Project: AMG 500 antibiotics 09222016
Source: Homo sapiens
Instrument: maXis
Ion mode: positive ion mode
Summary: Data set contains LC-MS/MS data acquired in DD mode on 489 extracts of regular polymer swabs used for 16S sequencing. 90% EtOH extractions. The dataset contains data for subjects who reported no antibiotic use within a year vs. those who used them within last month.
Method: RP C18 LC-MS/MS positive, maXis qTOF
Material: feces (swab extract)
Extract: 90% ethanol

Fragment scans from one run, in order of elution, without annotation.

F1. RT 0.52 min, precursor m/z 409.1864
132.0815:1 133.0488:1 159.0963:1 167.0872:1 181.0380:1 197.0849:1 205.1098:1 206.0960:1 230.1401:1 249.1192:1 344.1227:1 349.1806:3 407.1922:17 409.1856:100

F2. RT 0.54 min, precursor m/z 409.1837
81.0333:1 84.0428:1 137.0821:1 188.0682:1 191.0847:1 231.1110:1 269.0858:1 294.1792:1 349.1831:1 390.1589:1 406.2521:1 407.1299:1 407.1885:20 409.1824:100

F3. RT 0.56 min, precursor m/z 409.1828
84.0778:1 120.0808:1 144.0780:1 150.0694:1 162.0919:1 163.0246:1 181.0903:1 267.1338:1 287.1437:1 293.1266:1 326.0789:1 349.1871:3 407.1883:18 409.1834:100

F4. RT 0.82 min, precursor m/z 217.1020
97.0684:11 100.9561:13 128.0694:10 130.0676:21 144.0799:100 145.0859:10 151.0400:13 175.0397:14 186.9705:13 194.0833:10 194.9473:9 199.1797:10 211.0717:11 217.1013:81

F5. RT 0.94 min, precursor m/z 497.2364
82.0765:1 86.0976:2 231.1084:1 238.2665:1 251.0922:1 258.1181:2 268.7921:1 281.1100:1 370.1830:1 437.2362:4 494.1733:2 494.2633:1 495.2409:50 497.2375:100

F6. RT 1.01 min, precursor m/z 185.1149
84.9590:5 114.9669:6 115.9404:7 118.9370:6 121.1015:12 125.9646:6 132.0157:10 141.9629:7 143.9598:9 156.0723:7 160.9724:29 161.9515:7 163.9858:6 185.1147:100

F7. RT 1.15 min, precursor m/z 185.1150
84.9554:14 114.9626:12 117.9820:30 125.9764:10 128.0639:11 131.9755:15 160.9697:26 161.9731:13 168.0801:21 174.9843:11 179.9576:20 181.0085:12 181.9454:13 185.1149:100

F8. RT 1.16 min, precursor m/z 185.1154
96.0547:5 117.9789:9 127.0740:6 131.0556:5 136.9422:5 142.9572:5 143.9577:13 151.9574:6 157.0557:7 160.9684:5 161.9707:5 179.9898:6 181.9526:11 185.1147:100

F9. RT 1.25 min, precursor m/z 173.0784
80.9921:12 84.9618:14 86.0964:18 116.0708:9 123.0479:18 130.9698:14 131.0143:13 131.9455:11 140.9577:15 150.0161:26 155.0678:14 157.1109:18 173.0794:100

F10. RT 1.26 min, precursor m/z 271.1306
124.0395:6 139.0478:6 163.0189:6 179.0971:6 181.0367:6 218.0379:7 247.0296:16 249.1299:6 251.0817:13 261.0401:6 265.0377:7 265.1229:9 269.1670:10 271.1307:100

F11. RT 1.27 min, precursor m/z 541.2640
81.0719:4 119.0722:3 120.0787:3 139.0733:4 213.1194:3 295.1706:4 307.0725:4 322.0888:4 360.1550:3 379.1416:3 481.2641:19 496.0276:4 539.2682:57 541.2645:100

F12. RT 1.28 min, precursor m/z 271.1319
107.0842:12 157.1202:13 159.0288:19 199.8765:10 207.0531:17 215.1452:10 222.9752:11 225.0702:11 226.0526:11 246.8189:15 246.9109:10 250.0342:14 253.0977:11 271.1320:100

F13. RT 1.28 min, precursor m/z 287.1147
84.0810:15 91.0538:22 128.0614:18 168.0804:18 170.0965:20 182.0842:14 193.0393:16 216.1071:23 227.2000:14 243.0855:18 248.1047:20 272.0973:21 285.1283:29 287.1154:100

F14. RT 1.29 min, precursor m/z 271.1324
130.0646:6 160.0541:6 166.0888:8 170.9986:6 171.0667:8 181.0095:7 181.0350:13 195.0253:6 205.0579:6 207.0560:20 208.1094:9 252.0760:7 269.1001:6 271.1317:100

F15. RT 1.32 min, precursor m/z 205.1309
114.0936:4 119.9492:2 131.0486:3 136.9588:5 141.0218:3 153.0152:3 153.0678:3 178.1207:22 179.1221:3 181.9545:3 187.0959:3 191.0784:4 196.1332:12 205.1324:100

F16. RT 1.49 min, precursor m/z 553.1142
121.0648:21 194.0028:16 207.9831:8 220.9903:50 238.9993:100 240.0019:12 241.0379:9 257.0091:7 350.0246:84 351.0283:43 386.0507:11 387.0523:95 388.0571:16 404.0507:16

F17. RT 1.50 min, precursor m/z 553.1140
121.0644:15 194.0025:31 207.9811:11 220.9897:46 230.9835:10 239.0000:83 241.0359:9 350.0228:100 351.0303:33 386.0552:9 387.0523:90 387.1619:12 388.0558:25 404.0538:15

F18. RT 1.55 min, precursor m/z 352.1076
107.0484:23 121.0639:76 149.0608:47 165.0331:9 167.0700:15 171.0604:15 184.0527:9 186.0436:54 205.0213:15 223.0274:80 238.9975:9 241.0380:100 242.0406:10 259.0467:15

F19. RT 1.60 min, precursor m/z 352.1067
121.0641:59 122.0652:15 149.0588:69 151.0036:18 186.0442:66 189.0533:33 195.0464:33 223.0272:36 228.0089:16 238.9996:13 241.0402:100 259.0449:14 261.1140:12 350.1859:15

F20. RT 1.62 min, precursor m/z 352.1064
121.0627:23 149.0593:66 169.0467:5 171.0615:5 186.0439:100 189.0539:16 195.0472:8 205.0178:11 207.0641:7 216.0988:5 223.0261:21 241.0397:37 259.0474:6 299.1360:5

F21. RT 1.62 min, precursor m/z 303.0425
86.0947:45 121.0665:28 143.1167:61 154.0643:19 166.9791:100 170.9753:26 184.9901:36 195.0124:20 196.9899:20 208.9844:19 213.0223:23 239.0015:41 257.0067:20 280.0258:84

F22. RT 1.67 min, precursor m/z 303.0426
86.0959:45 121.0640:28 143.1186:32 152.9629:27 166.9782:58 171.1137:22 184.9900:35 195.0117:65 208.9873:27 213.0222:31 238.9986:49 257.0109:78 275.0225:66 280.0265:100

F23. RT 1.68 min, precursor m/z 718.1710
194.0028:60 195.0078:10 220.9890:35 230.9814:9 239.0006:62 241.0393:9 350.0231:100 351.0326:25 352.0270:13 386.0433:29 387.0522:30 404.0551:59 405.0571:12 422.0670:42

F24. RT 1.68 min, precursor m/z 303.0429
143.1196:44 160.0765:35 166.9782:89 170.9724:23 171.1136:32 184.9889:93 195.0090:27 208.9888:56 238.9977:51 240.0060:23 257.0081:100 275.0226:40 278.0311:20 280.0255:67

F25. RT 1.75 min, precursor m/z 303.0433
143.1199:40 160.0805:30 166.9805:100 184.9891:26 195.0117:53 196.9919:20 208.9910:28 239.0038:87 240.0041:21 241.0010:21 257.0115:56 274.0159:19 275.0199:31 280.0274:75

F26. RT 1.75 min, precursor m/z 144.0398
93.0714:10 105.0433:9 107.0248:16 107.0466:16 112.0167:10 116.0011:11 116.0291:11 121.0228:57 121.0670:77 122.9712:4 128.0613:10 130.0290:100 139.0278:11

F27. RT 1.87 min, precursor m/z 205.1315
120.0835:6 137.1310:2 145.9678:3 146.9614:2 169.1059:4 175.9802:4 178.1211:32 187.0095:3 188.0626:2 196.1321:4 201.0053:3 205.1326:100

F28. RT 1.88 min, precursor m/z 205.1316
97.1049:6 128.9884:7 147.0531:4 160.0360:7 169.0500:9 178.1202:33 205.1327:100

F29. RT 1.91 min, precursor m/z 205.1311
83.9243:4 87.0444:8 160.0771:7 163.9366:12 168.0631:4 178.1174:34 181.0157:6 181.9523:16 182.0467:7 186.9579:7 196.1288:5 201.9301:8 202.0248:8 205.1324:100

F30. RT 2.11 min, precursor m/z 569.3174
174.1207:4 187.1208:3 216.0595:3 229.1157:3 237.0691:3 263.1274:3 289.1072:4 324.9272:4 409.1398:3 420.0582:4 423.2374:3 482.5425:3 567.3017:10 569.3158:100

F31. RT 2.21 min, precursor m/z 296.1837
80.0557:31 89.0578:96 102.0677:20 107.0727:20 111.0743:37 120.0815:30 124.0830:41 133.0869:100 146.0623:52 177.0476:22 177.1101:40 211.0608:20 250.0230:24 259.0954:22

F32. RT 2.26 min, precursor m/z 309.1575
117.0923:33 151.0390:34 173.0574:52 181.0522:40 206.0867:28 225.0746:100 226.0791:32 227.0728:29 260.0700:29 275.0921:54 276.1035:33 280.1234:61 291.0930:31 309.1609:65

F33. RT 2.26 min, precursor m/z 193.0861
95.0631:11 110.0698:9 131.0858:9 151.0748:7 164.9839:8 169.0534:13 170.0670:13 177.1300:5 193.0877:100

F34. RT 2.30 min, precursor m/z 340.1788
89.0587:4 90.0592:2 102.0648:4 111.0765:2 133.0842:10 215.1342:2 221.1385:2 298.1093:2 299.0576:3 302.1838:2 337.6689:4 338.1671:5 338.6718:2 340.1794:100

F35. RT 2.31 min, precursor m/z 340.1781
89.0589:8 126.0562:6 130.0672:3 133.0798:4 137.0641:4 177.1134:5 192.1797:3 197.0820:3 221.1483:3 236.0736:4 265.0853:3 296.1441:4 338.1686:11 340.1762:100

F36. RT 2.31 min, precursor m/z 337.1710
89.0594:17 120.0818:16 126.0931:9 133.0846:8 135.0423:9 137.0638:7 161.0681:11 166.0909:8 171.1126:7 177.1027:8 205.0937:10 221.1357:8 277.1056:7 337.1697:100

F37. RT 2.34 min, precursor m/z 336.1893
86.0972:63 120.0814:70 126.0901:54 131.0512:46 143.1171:100 163.0270:54 167.0844:58 181.0333:69 217.0901:72 218.0993:50 247.0944:54 261.1209:54 292.0873:46 334.1359:51

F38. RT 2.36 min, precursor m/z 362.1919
89.0595:13 95.0455:3 120.0817:4 133.0850:14 163.0403:3 166.0736:4 177.1117:6 188.1015:6 244.0968:4 251.0807:4 301.0594:4 360.1420:6 360.1869:5 362.1918:100

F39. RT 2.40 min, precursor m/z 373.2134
87.0464:8 89.0596:100 129.0531:10 133.0851:64 134.0903:9 144.0776:45 166.0907:27 177.0545:10 177.1109:33 186.1265:11 221.1374:23 226.0988:8 283.1731:18 371.1534:15

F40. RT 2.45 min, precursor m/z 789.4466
89.0590:1 129.1030:1 133.0840:1 177.1143:1 220.1272:1 259.0956:1 271.0940:1 397.1330:1 768.4734:1 785.4986:2 786.3112:1 786.4911:1 787.4241:1 789.4451:100

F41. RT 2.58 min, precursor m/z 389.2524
99.0457:4 118.0685:3 132.0825:6 136.0760:3 147.0456:4 185.0695:3 185.0996:4 234.1111:3 264.0859:4 344.2197:4 369.1613:4 372.1136:4 387.2408:14 389.2509:100

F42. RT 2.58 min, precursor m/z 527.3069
80.0544:9 87.0452:10 89.0597:100 120.0822:10 131.0671:9 133.0868:67 134.0864:9 144.0773:49 166.0900:43 177.1097:32 188.1037:16 221.1369:16 283.1739:13 525.2869:39

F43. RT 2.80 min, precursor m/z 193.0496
131.0502:10 132.9744:4 133.0641:8 135.0427:6 148.0696:10 148.1026:7 153.0160:7 171.0321:8 175.0379:4 185.1053:8 193.0477:100

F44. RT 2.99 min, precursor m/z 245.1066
103.0523:2 116.0687:3 180.1664:4 190.0633:3 199.1927:2 214.0635:3 216.0779:16 217.0879:38 218.0966:30 219.1012:3 226.1775:15 230.0786:3 243.0923:10 245.1075:100

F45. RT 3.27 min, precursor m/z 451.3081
93.0695:70 95.0473:58 99.0856:61 107.0842:100 145.0924:60 147.0820:64 155.0866:61 156.0751:55 157.1013:61 227.1443:55 262.1220:55 399.3238:55 414.2982:61 449.2416:78

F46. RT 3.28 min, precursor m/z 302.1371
112.0754:34 113.0790:6 131.0478:6 141.0701:19 149.0598:7 164.1077:5 169.0642:23 175.0382:100 176.0408:10 187.0739:5 215.0719:14 217.0486:8 300.1581:28 302.1416:9

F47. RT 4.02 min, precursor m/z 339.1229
117.0338:19 119.0482:28 145.0279:48 147.0443:92 148.0483:14 149.0603:20 175.0750:12 177.0551:89 178.0565:10 223.0744:14 255.1029:100 256.1049:13 337.1040:46 339.1249:70

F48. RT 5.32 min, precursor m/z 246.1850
124.0900:2 173.1275:2 175.0948:3 189.1619:2 201.1082:2 214.1265:8 216.1407:6 218.0972:2 220.0791:2 230.1547:51 230.2128:2 231.1593:27 232.1659:5 246.1860:100

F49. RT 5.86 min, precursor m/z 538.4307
89.0600:5 133.0870:5 283.2616:100 284.2654:14 311.2971:7 391.1899:5 392.1970:5 406.2130:5 407.2188:6 421.2377:10 422.2465:8 437.2689:7 509.2906:18 510.2986:7

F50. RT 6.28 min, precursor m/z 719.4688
311.2958:4 659.4391:2 717.4738:74 719.4694:100

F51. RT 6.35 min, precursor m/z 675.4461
87.0435:1 107.0868:2 117.0882:1 311.2969:2 312.3002:1 363.1584:1 371.9465:1 407.1950:1 408.1792:1 536.5311:1 571.4274:1 615.4374:2 673.4536:34 675.4460:100

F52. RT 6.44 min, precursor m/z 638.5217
85.1011:3 89.0571:6 95.0848:4 133.0836:5 201.1612:2 311.2952:100 312.2974:22 313.3118:3 593.4613:8 638.5196:74

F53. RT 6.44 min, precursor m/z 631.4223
117.0908:2 145.1028:2 154.0880:2 182.0807:2 187.1466:2 284.1529:2 286.2061:2 344.1714:2 363.1534:2 568.4199:4 569.4210:2 629.3345:2 629.4240:47 631.4199:100

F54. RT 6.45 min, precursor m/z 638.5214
87.0436:5 89.0610:10 109.0998:5 121.1035:7 123.1144:4 133.0861:7 147.1126:4 170.1183:5 311.2956:100 312.2964:27 341.3172:4 593.4593:13 635.4143:6 638.5184:90

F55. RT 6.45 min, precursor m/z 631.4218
81.0713:4 136.0762:3 157.1019:3 175.1388:3 177.1142:3 233.1691:3 284.1462:4 304.2526:3 340.2142:3 363.1616:3 568.4194:11 571.4114:4 629.4238:70 631.4178:100

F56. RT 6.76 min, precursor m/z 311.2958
83.0846:7 95.0867:7 97.0985:6 100.0778:6 135.0809:6 139.1479:7 169.9923:5 171.0784:6 173.0935:6 175.1465:7 177.1590:6 271.2607:7 309.1273:6 311.2975:100

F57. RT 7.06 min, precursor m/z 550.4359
133.0864:2 151.1239:4 179.1162:4 225.1263:3 243.1349:2 311.2963:100 312.2992:18 313.3033:3 337.2524:3 515.4543:2 550.4399:5

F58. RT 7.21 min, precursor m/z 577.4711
81.0693:4 83.0867:5 89.0619:4 95.0856:6 279.2326:3 311.2952:5 339.3274:100 340.3329:21 389.3447:4 403.3609:4 557.4565:12 559.4682:6 560.4782:3 575.4615:3

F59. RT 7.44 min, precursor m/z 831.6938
283.2636:95 284.2663:16 311.2948:100 312.2985:18 313.2983:3

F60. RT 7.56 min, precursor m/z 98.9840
98.9176:6 98.9832:100 99.0599:12

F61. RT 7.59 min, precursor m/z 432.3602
98.9843:100 116.9947:11 151.0759:2 152.0831:3 164.0832:6 191.1070:16 430.3782:2 432.3599:8

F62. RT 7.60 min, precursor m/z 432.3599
98.9840:100 116.9949:12 164.0829:3 191.1070:12 430.3769:2 432.3609:4

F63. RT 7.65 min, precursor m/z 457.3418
95.0853:8 120.0795:6 139.0743:4 172.1009:4 175.1509:10 180.0844:5 195.1629:5 223.1678:4 287.2693:5 291.1740:5 329.2618:4 397.3763:10 411.3764:5 457.3416:100

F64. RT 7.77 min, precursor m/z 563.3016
282.2789:29 310.3115:43 311.3105:7 405.2066:8 406.2135:8 419.2229:15 433.2057:7 434.2484:7 435.2556:9 447.2153:11 448.2243:8 507.2797:8 560.4826:9 563.3016:100

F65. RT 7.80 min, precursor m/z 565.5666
109.1046:8 281.2980:24 282.2807:94 283.2795:8 299.3063:49 309.3256:20 310.3109:100 311.3131:32 327.3389:31 419.2166:8 447.2236:9 562.4937:7 563.2974:19 565.5697:58

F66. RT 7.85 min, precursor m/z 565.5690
145.1014:5 281.2971:14 282.2800:100 283.2846:12 284.2705:4 299.3044:24 300.3013:5 309.3298:10 310.3124:41 311.3139:15 327.3379:20 328.3349:5 335.2121:4 565.5694:51

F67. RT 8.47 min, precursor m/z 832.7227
98.9841:2 197.1172:2 199.1490:2 256.1026:3 283.2650:17 284.2659:5 309.2785:3 310.2824:3 311.2953:27 312.3025:3 668.6330:2 828.5873:3 829.5542:2 832.7252:100

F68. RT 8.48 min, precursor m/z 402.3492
81.0678:3 107.0488:3 115.0522:3 121.0639:2 136.0509:12 137.0593:38 138.0650:13 149.0582:4 149.0987:4 151.0762:2 163.0781:4 164.0793:3 177.0919:27 402.3503:100

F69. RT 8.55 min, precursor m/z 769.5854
164.0718:2 210.0781:2 227.1988:3 228.2069:2 236.2390:6 255.2297:2 283.2659:3 311.2952:75 312.2983:14 313.3064:2 339.3250:2 554.4120:2 767.6380:14 769.5830:100

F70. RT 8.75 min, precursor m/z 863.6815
227.2006:19 228.2022:3 255.2316:100 256.2357:17 283.2627:88 284.2653:15 311.2949:28 312.2976:5

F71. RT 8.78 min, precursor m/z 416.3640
122.0725:2 123.0798:3 137.0599:1 138.0664:2 150.0674:9 151.0753:65 152.0807:8 163.0757:2 177.0909:5 191.1065:11 205.1242:3 416.3642:100

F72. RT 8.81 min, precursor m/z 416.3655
122.0728:5 123.0804:10 135.0812:3 138.0666:2 150.0676:14 151.0755:100 152.0803:15 177.0927:7 191.1063:19 192.1098:2 205.1218:3 416.3656:94

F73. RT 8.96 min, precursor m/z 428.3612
81.0696:6 97.1030:6 119.0865:6 137.0991:5 149.0948:7 159.0806:6 160.0894:7 165.0894:19 199.1109:5 202.1008:8 203.1067:100 204.1093:12 205.1215:11 428.3641:5

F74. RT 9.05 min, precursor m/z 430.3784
121.0644:6 135.0794:4 136.0878:6 137.0959:10 149.0963:3 163.1106:11 164.0820:21 165.0905:100 166.0939:8 177.0915:8 191.1043:4 205.1213:12 219.1382:4 430.3795:94

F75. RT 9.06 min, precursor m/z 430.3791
121.0641:4 136.0880:4 137.0954:7 149.0954:6 163.1105:7 164.0827:14 165.0905:78 166.0936:8 177.0900:5 191.1060:5 205.1218:8 219.1374:4 233.1537:2 430.3787:100

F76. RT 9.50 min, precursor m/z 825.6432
150.0635:1 255.2377:2 283.2622:3 284.2655:2 285.2649:1 311.2926:1 821.6896:1 822.6973:1 825.6409:100

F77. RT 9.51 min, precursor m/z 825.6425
255.2259:1 283.2619:1 284.2676:2 311.2927:1 821.6884:2 822.6904:1 823.5379:1 825.6413:100

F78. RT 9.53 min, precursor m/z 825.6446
256.2372:1 283.2638:1 284.2690:2 285.2692:1 821.6849:2 822.6959:1 823.7148:1 825.6420:100

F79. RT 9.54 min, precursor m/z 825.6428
255.2330:1 283.2647:3 284.2673:3 309.2817:1 311.3008:1 606.7173:1 688.4421:1 800.5883:1 821.7133:1 822.7111:1 822.9388:1 823.5681:1 823.7274:1 825.6416:100

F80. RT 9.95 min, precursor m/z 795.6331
264.2666:1 278.2510:1 284.2662:2 294.3209:1 297.2787:2 311.2919:1 461.2008:1 739.8306:1 766.3701:1 791.5615:1 791.6783:1 793.4963:1 793.6848:1 795.6324:100

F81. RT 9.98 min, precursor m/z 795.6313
99.0798:1 263.1487:1 264.2654:1 283.2583:1 284.2641:1 311.2959:2 312.2990:2 313.3098:1 511.3576:1 703.4212:1 747.4839:1 793.4891:2 793.6513:3 795.6319:100

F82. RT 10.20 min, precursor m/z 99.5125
74.9388:12 88.0051:23 96.0099:27 97.0099:100 98.0039:27

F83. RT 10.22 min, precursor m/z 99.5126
86.9419:2 87.0050:13 87.0774:3 88.0044:6 89.0018:2 96.0094:24 97.0093:100 98.0077:10

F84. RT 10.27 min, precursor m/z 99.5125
74.9545:3 75.9461:4 77.9988:4 79.0178:3 86.9832:4 87.0047:100 88.0047:16 89.0044:8 90.9476:7 91.9465:3 96.0097:90 96.1096:3 96.9071:2 97.0098:45

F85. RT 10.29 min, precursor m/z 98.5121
79.0192:6 85.9752:8 86.0062:8 87.0052:35 95.0125:26 95.0284:8 96.0095:100 97.0080:15

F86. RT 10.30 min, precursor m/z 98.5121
87.0038:78 90.9443:10 96.0084:100

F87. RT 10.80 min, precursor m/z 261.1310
102.0569:17 138.9841:15 165.9883:9 204.9436:8 208.9172:16 232.9492:14 236.9113:4 254.9500:10 255.9004:8 257.7906:9 257.9789:12 261.1297:100

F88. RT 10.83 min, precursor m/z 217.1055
97.9702:14 131.9793:24 135.9419:16 140.9847:19 145.9651:28 150.9660:11 153.9531:15 156.9783:15 194.9819:16 198.1794:13 203.9226:22 211.9985:5 214.0135:6 217.1056:100

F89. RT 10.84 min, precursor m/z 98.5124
84.9459:7 86.0059:25 87.0027:100 90.9489:10 91.9489:12 96.0075:85

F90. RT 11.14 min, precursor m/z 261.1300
129.0521:18 136.9545:14 153.0118:17 167.1133:13 179.9884:12 194.9231:9 208.8893:15 239.1336:21 244.1723:10 261.1274:100

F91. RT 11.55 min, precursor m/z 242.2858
138.0737:11 242.2861:100
